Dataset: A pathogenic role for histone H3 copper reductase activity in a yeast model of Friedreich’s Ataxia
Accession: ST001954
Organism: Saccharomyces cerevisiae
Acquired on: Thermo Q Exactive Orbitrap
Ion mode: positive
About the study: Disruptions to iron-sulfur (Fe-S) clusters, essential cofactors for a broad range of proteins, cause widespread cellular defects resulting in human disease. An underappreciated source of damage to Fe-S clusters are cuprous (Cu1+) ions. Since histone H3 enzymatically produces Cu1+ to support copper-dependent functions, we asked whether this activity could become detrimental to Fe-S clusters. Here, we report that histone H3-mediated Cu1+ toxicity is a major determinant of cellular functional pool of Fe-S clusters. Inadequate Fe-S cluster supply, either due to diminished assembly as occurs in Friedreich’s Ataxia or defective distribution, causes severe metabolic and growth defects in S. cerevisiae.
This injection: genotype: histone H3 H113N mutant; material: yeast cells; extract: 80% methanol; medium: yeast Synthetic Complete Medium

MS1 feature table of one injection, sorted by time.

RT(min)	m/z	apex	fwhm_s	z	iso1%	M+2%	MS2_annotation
6.22	257.1242	4.6e6	17	1	8	-
6.22	354.0786	2.9e6	8	-	-	-
6.22	291.1547	2.5e6	8	-	-	-
6.22	293.1353	2.1e6	11	1	12	28
6.22	351.1759	1.8e6	14	-	-	-
6.22	261.1444	1.7e6	23	1	10	-
6.22	272.1966	1.6e6	8	-	-	-
6.26	213.0982	1.1e7	14	1	8	-
6.26	162.0761	3.5e6	29	-	-	-
6.26	182.1082	3.2e6	11	-	-	-
6.26	182.0902	2.8e6	11	-	-	-
6.26	245.1608	2.0e6	14	-	-	-
6.26	253.1295	1.9e6	11	-	-	-
6.26	177.0874	1.9e6	17	-	-	-
6.26	182.0917	1.5e6	14	-	-	-
6.31	182.0812	4.0e8	11	1	10	-	Tyrosine, C9H11NO3 [M+H]+
6.31	225.0869	1.1e8	14	1	11	1
6.31	165.0547	2.8e7	11	1	9	-
6.31	173.0922	2.1e7	11	1	6	-	C7H13N2O3+
6.31	136.0757	1.9e7	11	1	9	-
6.31	208.0605	1.1e7	11	1	9	-
6.31	180.0690	7.4e6	11	-	-	-
6.31	449.1664	4.3e6	11	-	-	-
6.31	123.0443	4.3e6	11	-	-	-
6.31	147.0440	2.6e6	11	-	-	-
6.31	288.2029	2.6e6	15	-	-	-
6.31	152.0707	1.9e6	11	-	-	-
6.31	110.0604	1.8e6	11	-	-	-
6.31	256.1254	1.6e6	21	-	-	-
6.36	256.0814	3.0e8	15	1	12	1
6.36	284.1350	5.0e6	12	1	10	-
6.36	244.1292	4.1e6	18	1	10	-
6.36	248.1241	2.6e6	18	1	9	-
6.36	371.1131	2.6e6	15	-	-	-
6.36	207.0976	1.9e6	18	-	-	-
6.41	124.0395	3.4e7	15	1	6	-
6.41	283.1222	2.8e7	81	-	-	-
6.41	217.1547	3.7e6	15	1	10	-
6.41	146.1176	3.4e6	18	1	7	-	C7H16NO2+
6.41	162.1125	2.1e6	18	1	9	-	C7H16NO3+
6.41	256.0703	2.0e6	15	-	-	-
6.41	256.0340	1.9e6	12	-	-	-
6.41	279.1008	1.8e6	12	-	-	-
6.46	243.1089	5.0e6	18	1	8	-
6.52	166.0533	5.5e7	15	1	5	4	Methionine sulfoxide, C5H11NO3S [M+H]+
6.52	274.1872	1.7e7	18	1	11	1
6.52	205.1184	1.2e7	15	1	9	-
6.52	385.1287	3.8e6	15	1	15	5	C14H20N6O5S [M+H]+
6.52	203.1027	1.7e6	18	1	7	-
6.52	187.1078	1.6e6	18	-	-	-
6.52	331.0990	1.5e6	12	-	-	-
6.56	246.1813	1.9e7	18	1	11	1
6.56	355.2338	9.3e6	18	1	18	2
6.56	178.1208	7.6e6	15	2	17	-
6.56	249.1082	3.7e6	15	-	-	-
6.56	284.1257	3.5e6	81	-	-	-
6.56	272.1339	3.4e6	21	1	11	-
6.56	190.1075	3.3e6	12	-	-	-
6.56	175.1078	2.9e6	18	-	-	-
6.56	147.0765	2.3e6	18	1	6	4
6.61	309.1378	4.3e7	42	1	15	4
6.61	104.0711	1.5e7	12	1	5	-
6.61	247.1289	2.7e6	18	1	12	-
6.66	188.0741	6.4e6	42	1	8	5
6.71	263.1237	1.8e6	15	1	12	-
6.71	170.0635	1.6e6	33	1	9	-
6.71	279.1187	1.6e6	15	1	10	-
6.76	132.0656	1.5e8	15	1	0	1
6.76	114.0553	3.0e7	15	1	5	-	C5H8NO2+
6.76	344.0909	1.3e7	15	1	13	4
6.76	133.0689	8.6e6	15	1	11	-
6.76	270.1196	7.0e6	15	1	11	-
6.76	343.1532	3.8e6	15	1	11	4
6.76	233.0590	3.3e6	15	1	9	4
6.76	314.1232	1.6e6	15	1	17	-
6.81	204.0869	3.9e6	12	1	9	-
6.81	222.0972	1.7e6	15	-	-	-	C8H16NO6+
6.86	205.0684	1.7e7	21	1	7	1
6.86	143.0816	1.2e7	15	1	6	-	C6H11N2O2+
6.86	183.0865	5.0e6	15	1	7	-
6.86	282.1184	4.3e6	15	-	-	-
6.86	177.0871	3.1e6	15	1	6	-
6.86	204.0980	2.5e6	18	-	-	-
6.86	234.1085	1.6e6	32	1	8	-
6.91	275.1349	1.0e7	17	1	11	-	C10H19N4O5+
6.91	168.0768	7.1e6	56	1	7	-	C7H9N3O2 [M+H]+
6.91	106.0867	6.9e6	18	1	5	-
6.91	171.1129	1.6e6	58	1	10	-
6.96	205.1184	2.4e6	14	-	-	-
6.96	201.0160	1.5e6	11	-	-	-
7.01	212.0951	4.6e7	41	1	17	4	C7H18NO4S+
7.01	120.0604	2.9e6	11	-	-	-
7.01	247.1288	2.4e6	14	1	10	-
7.01	190.0823	2.4e6	14	-	-	-
7.01	331.1531	2.1e6	14	1	14	-
7.01	218.1499	2.1e6	14	1	11	-
7.05	120.0658	6.8e8	14	1	0	1	C4H10NO3+
7.05	156.0767	1.3e8	8	-	-	-
7.05	102.0554	3.9e7	11	1	5	-
7.05	121.0690	3.1e7	14	1	12	1
